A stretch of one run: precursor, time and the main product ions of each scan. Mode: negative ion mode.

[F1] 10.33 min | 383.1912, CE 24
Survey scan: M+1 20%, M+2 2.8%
* 59.0125 0.51
* 61.9871 0.32
* 64.9477 0.05
* 83.0489 0.25
* 92.0719 0.06
* 92.0765 0.10
* 99.9244 0.14
* 115.9193 0.06
* 116.9277 0.38
* 126.0807 0.06
* 168.0543 0.05
* 257.9220 0.06
* 283.2653 0.37
* 284.2690 0.13
* 297.1547 0.20
* 317.0909 0.07
* 323.1542 0.16
* 325.1849 0.19
* 383.1909 1.00

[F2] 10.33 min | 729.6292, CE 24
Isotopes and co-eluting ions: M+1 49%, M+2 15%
* 92.0736 0.05
* 283.2650 1.00
* 284.2687 0.15

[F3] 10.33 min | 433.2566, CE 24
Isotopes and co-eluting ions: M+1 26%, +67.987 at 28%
* 59.0124 0.53
* 61.9871 0.22
* 127.0004 0.98
* 283.2651 1.00
* 284.2677 0.25
* 311.1697 0.23
* 351.2544 0.83
* 365.2680 0.33

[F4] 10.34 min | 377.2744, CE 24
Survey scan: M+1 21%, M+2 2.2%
* 61.9869 0.84
* 65.0789 0.68
* 132.0254 0.72
* 146.9657 0.72
* 148.1496 1.00
* 212.8383 0.77
* 320.7106 0.77

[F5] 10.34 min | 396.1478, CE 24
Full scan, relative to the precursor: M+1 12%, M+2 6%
* 61.9870 0.52
* 69.9279 0.07
* 89.0230 0.14
* 92.0743 0.22
* 94.8979 0.08
* 227.2024 0.16
* 311.1691 1.00
* 312.1729 0.15
* 339.2019 0.23

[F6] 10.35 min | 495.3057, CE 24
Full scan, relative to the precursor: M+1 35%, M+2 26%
* 61.9870 0.09
* 92.0748 0.10
* 204.1088 0.07
* 283.2650 1.00
* 284.2690 0.24
* 285.2716 0.10
* 285.7658 0.07
* 459.3250 0.17
* 460.3289 0.08

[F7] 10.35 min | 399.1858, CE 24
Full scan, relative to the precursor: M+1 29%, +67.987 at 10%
* 83.0491 0.19
* 84.9431 0.13
* 92.0769 0.17
* 92.9262 0.18
* 115.9194 0.21
* 131.9905 0.19
* 331.2831 0.15
* 339.2005 0.33
* 359.4037 0.18
* 367.1952 0.23
* 399.1859 1.00

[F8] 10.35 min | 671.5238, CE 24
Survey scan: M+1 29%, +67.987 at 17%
* 61.9870 0.30
* 92.0767 0.23
* 100.9397 0.19
* 167.8234 0.18
* 283.2649 1.00
* 284.2708 0.26
* 365.2689 0.95
* 589.5173 0.72
* 590.5191 0.27

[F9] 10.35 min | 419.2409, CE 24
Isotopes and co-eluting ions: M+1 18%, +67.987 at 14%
* 59.0124 1.00
* 61.9870 0.38
* 91.0267 0.29
* 92.0723 0.50
* 92.0772 0.42
* 112.9844 0.61
* 283.2646 0.37
* 351.2527 0.65
* 352.2570 0.42
* 417.2104 0.60

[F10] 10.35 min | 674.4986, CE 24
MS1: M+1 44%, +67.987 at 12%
* 60.8871 0.12
* 61.9870 1.00
* 108.0484 0.12
* 224.0437 0.13
* 249.8931 0.17
* 257.2436 0.13
* 264.0921 0.14
* 283.2654 0.26
* 368.2444 0.71
* 387.3387 0.15

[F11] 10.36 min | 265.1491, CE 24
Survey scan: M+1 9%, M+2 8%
* 61.9869 0.19
* 92.0725 0.17
* 172.1428 0.12
* 211.9842 0.13
* 265.1491 1.00

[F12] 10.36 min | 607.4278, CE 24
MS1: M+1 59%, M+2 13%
* 51.9013 0.06
* 68.9713 0.06
* 83.0237 0.23
* 91.0185 0.07
* 155.0043 0.09
* 157.1720 0.08
* 167.1258 0.08
* 283.2648 1.00
* 284.2679 0.13

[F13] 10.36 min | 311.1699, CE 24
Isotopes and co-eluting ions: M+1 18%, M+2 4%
* 61.9869 0.01
* 92.0765 0.01
* 104.0455 0.01
* 169.9760 0.01
* 183.0114 0.01
* 311.1696 1.00

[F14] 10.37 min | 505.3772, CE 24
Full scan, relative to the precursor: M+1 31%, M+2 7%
* 59.0125 1.00
* 61.9870 0.04
* 445.3534 0.06
* 459.3279 0.08
* 460.3322 0.05

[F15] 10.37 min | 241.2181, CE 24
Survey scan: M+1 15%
* 53.9526 0.03
* 59.0126 0.08
* 61.9869 0.17
* 77.8757 0.04
* 92.0730 0.06
* 224.2537 0.04
* 239.2020 0.05
* 241.2176 1.00

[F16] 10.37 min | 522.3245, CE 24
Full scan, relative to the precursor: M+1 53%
* 61.9870 1.00
* 92.0760 0.24
* 181.9578 0.08
* 300.9571 0.09
* 333.8766 0.11
* 391.2352 0.30
* 394.2531 0.10
* 429.0353 0.10

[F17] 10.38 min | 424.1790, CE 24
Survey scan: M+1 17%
* 61.9870 0.33
* 92.0723 0.18
* 92.0772 0.12
* 116.9272 0.22
* 116.9710 0.17
* 154.0955 0.12
* 219.1363 0.14
* 339.2025 1.00
* 340.2039 0.31

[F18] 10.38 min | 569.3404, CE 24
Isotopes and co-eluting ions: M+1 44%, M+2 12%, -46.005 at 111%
* 92.0765 0.22
* 103.0256 0.19
* 183.8242 0.27
* 273.7442 0.22
* 283.2656 0.76
* 284.2679 0.54
* 391.2348 1.00
* 471.8932 0.23

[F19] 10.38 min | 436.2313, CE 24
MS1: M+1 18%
* 53.9051 0.18
* 61.9869 1.00
* 61.9898 0.17
* 92.0757 0.30
* 129.9747 0.32
* 137.0419 0.22
* 150.1315 0.21

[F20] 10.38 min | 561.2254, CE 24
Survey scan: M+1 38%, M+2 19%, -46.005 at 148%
* 248.7310 0.37
* 383.1208 1.00
* 401.3897 0.37
* 501.2027 0.43

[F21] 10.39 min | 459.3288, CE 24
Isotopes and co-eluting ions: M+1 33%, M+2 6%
* 51.0376 0.04
* 59.0122 0.01
* 92.0740 0.03
* 97.0168 0.01
* 283.2654 0.03
* 337.2686 0.01
* 459.3281 1.00

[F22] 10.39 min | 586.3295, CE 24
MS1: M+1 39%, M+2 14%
* 61.9870 1.00
* 92.0730 0.07
* 207.9524 0.06
* 255.2332 0.09
* 571.6852 0.07

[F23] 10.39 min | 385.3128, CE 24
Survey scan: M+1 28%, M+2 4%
* 50.0461 0.06
* 59.0124 0.24
* 61.9869 0.20
* 83.0488 0.14
* 87.9371 0.09
* 116.9280 0.09
* 194.2032 0.07
* 271.2058 0.08
* 323.1538 0.12
* 359.8382 0.08
* 383.1922 0.17
* 385.3116 1.00

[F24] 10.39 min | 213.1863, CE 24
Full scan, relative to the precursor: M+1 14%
* 59.0124 0.07
* 61.9871 0.32
* 64.9868 0.05
* 92.0734 0.11
* 124.0101 0.06
* 164.1280 0.07
* 167.8713 0.06
* 168.9893 0.10
* 180.0323 0.07
* 197.9911 0.08
* 211.1720 0.10
* 213.1857 1.00

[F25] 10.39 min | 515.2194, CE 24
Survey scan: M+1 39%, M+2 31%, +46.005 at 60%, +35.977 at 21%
* 92.0732 0.32
* 122.1652 0.18
* 127.0000 0.18
* 185.1225 0.20
* 196.9812 0.20
* 312.1028 0.20
* 383.1230 1.00
* 384.1224 0.30
* 393.2337 0.21

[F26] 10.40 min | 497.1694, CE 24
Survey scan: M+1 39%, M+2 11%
* 61.9871 0.28
* 112.8636 0.19
* 143.1825 0.21
* 154.0178 0.19
* 228.9880 0.22
* 497.1684 1.00

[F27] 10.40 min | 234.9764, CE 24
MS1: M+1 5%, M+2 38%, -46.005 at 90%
* 59.0125 1.00
* 61.9870 0.05
* 190.9836 0.06
* 191.9842 0.10
* 207.9519 0.06
* 234.9776 0.05

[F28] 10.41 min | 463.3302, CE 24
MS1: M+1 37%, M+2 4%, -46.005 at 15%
* 59.0125 1.00
* 61.9870 0.60
* 92.0760 0.09
* 134.8675 0.06
* 251.8395 0.07
* 283.2654 0.09
* 461.3359 0.09

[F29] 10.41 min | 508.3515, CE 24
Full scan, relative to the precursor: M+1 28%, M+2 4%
* 59.0124 0.44
* 61.9870 1.00
* 92.0755 0.14
* 146.9647 0.11
* 196.7833 0.07
* 380.0890 0.08
* 392.4649 0.08

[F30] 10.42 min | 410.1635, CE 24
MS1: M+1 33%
* 61.9869 0.22
* 92.0731 0.23
* 119.9048 0.11
* 122.0153 0.12
* 325.1852 1.00
* 326.1885 0.30

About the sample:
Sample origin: Homo sapiens
MS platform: Thermo Q Exactive Orbitrap
Study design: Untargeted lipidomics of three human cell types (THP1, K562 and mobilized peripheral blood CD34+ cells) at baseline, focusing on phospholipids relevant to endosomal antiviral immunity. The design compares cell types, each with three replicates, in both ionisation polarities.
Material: cultured cells
Strain: mobilized peripheral blood CD34+ cells
Sample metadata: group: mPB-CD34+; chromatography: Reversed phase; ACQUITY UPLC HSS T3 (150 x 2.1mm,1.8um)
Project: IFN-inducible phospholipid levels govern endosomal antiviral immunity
